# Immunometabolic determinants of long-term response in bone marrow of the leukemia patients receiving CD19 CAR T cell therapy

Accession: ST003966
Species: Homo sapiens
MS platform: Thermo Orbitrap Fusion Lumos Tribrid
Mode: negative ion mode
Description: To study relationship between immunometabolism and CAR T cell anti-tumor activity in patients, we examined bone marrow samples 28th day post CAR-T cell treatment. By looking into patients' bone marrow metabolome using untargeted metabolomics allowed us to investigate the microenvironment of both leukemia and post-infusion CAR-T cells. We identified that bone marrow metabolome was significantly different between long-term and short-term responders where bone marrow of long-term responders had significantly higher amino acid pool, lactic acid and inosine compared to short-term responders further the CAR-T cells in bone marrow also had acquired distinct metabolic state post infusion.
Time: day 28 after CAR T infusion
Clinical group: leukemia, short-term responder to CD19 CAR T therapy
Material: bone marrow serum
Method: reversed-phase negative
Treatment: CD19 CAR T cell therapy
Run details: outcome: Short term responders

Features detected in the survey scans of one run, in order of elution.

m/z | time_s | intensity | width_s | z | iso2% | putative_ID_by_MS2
550.996 | 774 | 1.4e6 | 23 | - | - |
144.992 | 774 | 1.4e6 | 78 | - | - |
499.003 | 775 | 1.9e6 | 34 | - | - |
615.009 | 775 | 1.8e6 | 20 | - | - |
587.015 | 775 | 1.8e6 | 22 | - | - |
647.016 | 775 | 1.5e6 | 16 | - | - |
369.174 | 775 | 1.4e6 | 4 | - | - |
112.986 | 775 | 1.0e7 | 28 | - | - |
498.290 | 775 | 4.2e6 | 5 | 1 | - |
297.153 | 775 | 3.9e6 | 4 | 1 | - | C16H25O3S-
531.009 | 775 | 1.6e6 | 35 | - | - |
583.003 | 775 | 1.6e6 | 22 | - | - |
603.010 | 775 | 1.4e6 | 9 | - | - |
549.000 | 775 | 1.3e6 | 23 | - | - |
408.847 | 778 | 1.4e6 | 3 | - | - |
340.860 | 779 | 2.0e7 | 8 | - | - |
102.934 | 779 | 3.8e6 | 10 | - | - |
558.774 | 779 | 1.5e6 | 8 | 1 | 46 |
488.790 | 780 | 6.2e6 | 6 | - | - |
146.923 | 780 | 6.1e6 | 9 | - | - |
192.929 | 780 | 6.0e6 | 10 | - | - |
344.852 | 780 | 4.8e6 | 8 | - | - |
194.924 | 780 | 2.5e6 | 9 | - | - |
636.721 | 780 | 2.2e6 | 5 | - | - |
148.919 | 780 | 2.2e6 | 9 | - | - |
148.939 | 780 | 1.9e6 | 9 | - | - |
104.929 | 780 | 1.6e6 | 9 | - | - |
489.788 | 780 | 1.5e7 | 7 | - | - |
639.716 | 780 | 9.2e6 | 6 | - | - |
492.782 | 780 | 9.1e6 | 7 | 1 | 23 |
638.718 | 780 | 8.8e6 | 6 | - | - |
637.720 | 780 | 5.5e6 | 5 | - | - |
641.712 | 780 | 5.1e6 | 6 | 1 | 30 |
787.646 | 780 | 4.4e6 | 5 | - | - |
786.648 | 780 | 3.1e6 | 5 | - | - |
785.650 | 780 | 1.5e6 | 5 | - | - |
640.714 | 781 | 7.6e6 | 6 | - | - |
789.642 | 781 | 3.7e6 | 5 | 1 | 44 |
490.786 | 781 | 2.1e7 | 8 | - | - |
343.853 | 781 | 1.5e7 | 8 | - | - |
788.644 | 781 | 4.5e6 | 5 | - | - |
345.850 | 781 | 2.4e6 | 8 | - | - |
714.644 | 781 | 1.8e6 | 6 | - | - |
713.646 | 781 | 1.6e6 | 5 | - | - |
715.642 | 781 | 1.4e6 | 6 | 1 | 39 |
341.857 | 782 | 3.9e7 | 8 | - | - |
491.784 | 782 | 1.6e7 | 7 | - | - |
339.856 | 782 | 2.4e6 | 7 | - | - |
338.858 | 782 | 1.7e6 | 10 | - | - |
103.931 | 782 | 1.4e6 | 10 | - | - |
147.921 | 782 | 8.5e6 | 9 | 1 | - |
193.927 | 782 | 8.4e6 | 9 | 1 | - |
149.937 | 782 | 7.7e6 | 9 | 1 | - |
297.868 | 782 | 3.4e6 | 8 | - | - |
565.714 | 782 | 3.4e6 | 6 | - | - |
566.712 | 782 | 2.7e6 | 6 | 1 | - |
564.716 | 782 | 2.0e6 | 7 | - | - |
342.855 | 783 | 5.1e7 | 8 | - | - |
298.865 | 783 | 6.1e6 | 7 | - | - |
307.907 | 783 | 1.6e6 | 5 | - | - |
392.838 | 784 | 4.7e6 | 10 | - | - |
391.840 | 784 | 2.9e6 | 13 | - | - |
332.827 | 784 | 1.6e6 | 11 | - | - |
393.836 | 785 | 1.6e6 | 13 | - | - |
346.832 | 785 | 1.6e6 | 9 | - | - |
323.885 | 786 | 2.8e6 | 5 | - | - |
791.186 | 786 | 2.2e6 | 10 | - | - |
472.814 | 786 | 1.5e6 | 5 | 1 | - |
471.816 | 786 | 1.5e6 | 4 | - | - |
792.184 | 786 | 2.3e6 | 9 | 1 | 26 |
174.956 | 787 | 5.0e6 | 19 | - | - |
689.261 | 788 | 5.0e6 | 11 | 1 | 18 |
688.262 | 788 | 4.4e6 | 11 | - | - |
643.255 | 788 | 2.2e6 | 11 | 1 | - |
482.316 | 790 | 2.2e6 | 11 | - | - |
854.591 | 791 | 1.7e6 | 16 | 1 | - | PC 38:4, C46H84NO8P [M+HCOO]-
852.575 | 791 | 1.4e6 | 15 | 1 | - |
1035.664 | 791 | 6.8e6 | 8 | 1 | 19 |
540.331 | 792 | 1.6e8 | 12 | 1 | 6 |
480.310 | 792 | 4.8e7 | 11 | 1 | - | C23H47NO7P-
826.561 | 792 | 6.2e6 | 15 | 1 | - |
828.575 | 792 | 3.6e6 | 15 | 1 | - |
830.591 | 792 | 2.8e6 | 14 | 1 | 14 | PC 36:2, C44H84NO8P [M+HCOO]-
747.566 | 792 | 1.4e6 | 15 | 1 | 16 |
802.561 | 792 | 1.2e7 | 15 | 1 | - | C42H80NO8P [M+HCOO]-
255.233 | 792 | 1.5e6 | 12 | - | - |
231.932 | 793 | 3.8e6 | 22 | - | - |
608.319 | 793 | 3.3e6 | 12 | 1 | 9 |
530.303 | 793 | 2.0e6 | 12 | 1 | 37 |
506.325 | 799 | 1.1e7 | 12 | 1 | 5 |
230.956 | 799 | 2.1e6 | 13 | - | - |
566.346 | 800 | 3.7e7 | 11 | 1 | 6 | LPC 18:1, C26H52NO7P [M+HCOO]-
180.973 | 802 | 5.2e6 | 20 | - | - |
154.974 | 805 | 3.6e6 | 19 | 1 | - |
206.973 | 806 | 2.0e6 | 19 | 1 | - |
239.903 | 807 | 1.7e6 | 19 | - | - |
102.949 | 808 | 1.6e6 | 18 | - | - |
146.939 | 808 | 4.7e6 | 18 | 1 | - |
336.859 | 808 | 2.2e6 | 12 | - | - |
190.928 | 809 | 5.6e6 | 17 | - | - |
